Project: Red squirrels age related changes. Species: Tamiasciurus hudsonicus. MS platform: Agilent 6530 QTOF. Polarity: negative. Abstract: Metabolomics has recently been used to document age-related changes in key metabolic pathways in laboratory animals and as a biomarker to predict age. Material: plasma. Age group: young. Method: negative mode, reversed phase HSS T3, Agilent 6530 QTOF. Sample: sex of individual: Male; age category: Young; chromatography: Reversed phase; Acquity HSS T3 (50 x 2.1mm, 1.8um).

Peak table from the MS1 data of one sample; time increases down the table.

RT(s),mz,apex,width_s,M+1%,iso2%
701,179.054,1.0e3,11,-,-
701,345.155,2.0e3,5,20,-
701,217.865,1.2e3,28,-,-
705,509.239,1.9e3,5,34,-
705,359.169,1.1e3,5,-,-
708,235.925,1.2e3,50,-,-
715,159.102,5.4e3,5,-,-
717,221.843,1.1e3,34,-,-
719,235.924,1.2e3,7,-,-
719,219.847,1.6e3,48,-,-
721,359.126,3.0e3,3,-,-
724,279.066,2.5e3,8,-,-
724,389.123,1.1e3,5,-,-
726,146.937,1.2e3,31,-,-
726,347.149,1.8e3,6,32,-
730,248.961,1.2e3,24,-,-
730,219.849,1.2e3,8,-,-
731,221.946,1.7e3,64,-,-
732,130.951,1.2e3,5,-,-
733,269.839,1.0e3,26,-,-
734,179.054,1.1e3,23,-,-
736,427.161,1.6e3,5,23,-
736,259.816,1.1e3,65,-,-
736,215.869,1.4e3,76,-,-
737,527.250,3.2e3,6,-,-
737,146.939,1.2e3,7,-,-
738,157.087,4.2e3,10,-,-
740,206.973,1.1e3,40,-,-
741,146.942,1.2e3,9,-,-
743,248.960,1.0e3,8,-,-
743,242.943,1.4e3,4,-,-
744,525.233,1.2e3,5,33,-
746,341.124,4.0e3,6,20,-
747,281.116,1.2e3,9,-,-
747,214.144,1.1e3,5,-,-
747,171.102,1.7e3,5,-,-
747,527.251,1.6e3,4,38,-
749,265.851,1.3e3,61,-,-
749,235.925,1.2e3,52,-,-
751,207.053,1.1e3,4,-,-
752,256.954,1.0e3,25,-,-
752,146.938,1.1e3,4,-,-
755,417.194,1.1e3,8,-,-
757,427.161,3.8e3,5,30,-
757,345.155,4.5e3,5,22,-
758,341.123,1.8e3,6,-,-
758,545.259,1.9e3,6,28,-
762,541.265,2.2e3,6,37,-
762,525.233,1.6e3,5,37,-
762,511.258,1.3e3,4,-,-
763,505.172,1.3e3,5,-,-
763,179.055,1.0e3,23,-,-
764,269.839,1.2e3,25,-,-
764,146.938,1.0e3,9,-,-
766,207.068,5.6e3,16,-,-
766,507.223,2.1e3,5,36,-
768,215.869,1.5e3,8,-,-
770,317.125,1.2e3,6,-,-
771,511.254,1.6e3,5,36,-
772,229.144,1.4e3,7,-,-
773,130.953,1.2e3,7,-,-
773,217.865,1.1e3,71,-,-
774,207.064,2.4e3,4,-,-
775,248.963,1.2e3,17,-,-
775,179.059,1.1e3,4,-,-
776,146.938,1.0e3,17,-,-
776,207.932,1.4e3,41,-,-
779,207.059,1.5e3,3,-,-
779,173.117,2.7e3,5,-,-
781,385.170,2.5e3,13,27,-
783,957.970,1.1e3,38,-,-
785,236.097,1.1e3,11,-,-
787,511.255,2.7e3,5,-,-
787,134.867,2.1e3,104,-,-
788,507.224,2.0e3,5,47,-
789,967.004,1.9e3,886,-,-
790,223.095,1.9e3,5,-,-
790,445.209,1.1e3,5,-,-
790,385.186,4.0e3,5,26,10
791,530.280,1.2e3,6,27,-
792,537.234,2.5e3,5,36,-
792,130.950,1.6e3,29,-,-
792,543.245,1.8e3,5,42,-
794,207.929,1.3e3,5,-,-
794,220.101,1.0e3,13,-,-
797,227.091,1.3e3,6,-,-
797,248.962,1.1e3,16,-,-
804,267.848,1.1e3,50,-,-
805,411.201,2.2e3,5,-,-
806,427.162,4.0e3,5,24,-
806,217.865,1.2e3,49,-,-
807,207.929,1.4e3,4,-,-
807,248.960,1.2e3,10,-,-
807,190.932,1.9e3,10,-,-
808,207.931,1.7e3,103,-,-
808,242.945,1.6e3,44,-,-
808,188.950,1.1e3,11,-,-
809,146.940,1.2e3,7,-,-
810,221.841,1.1e3,7,-,-
811,223.098,2.0e3,5,-,-
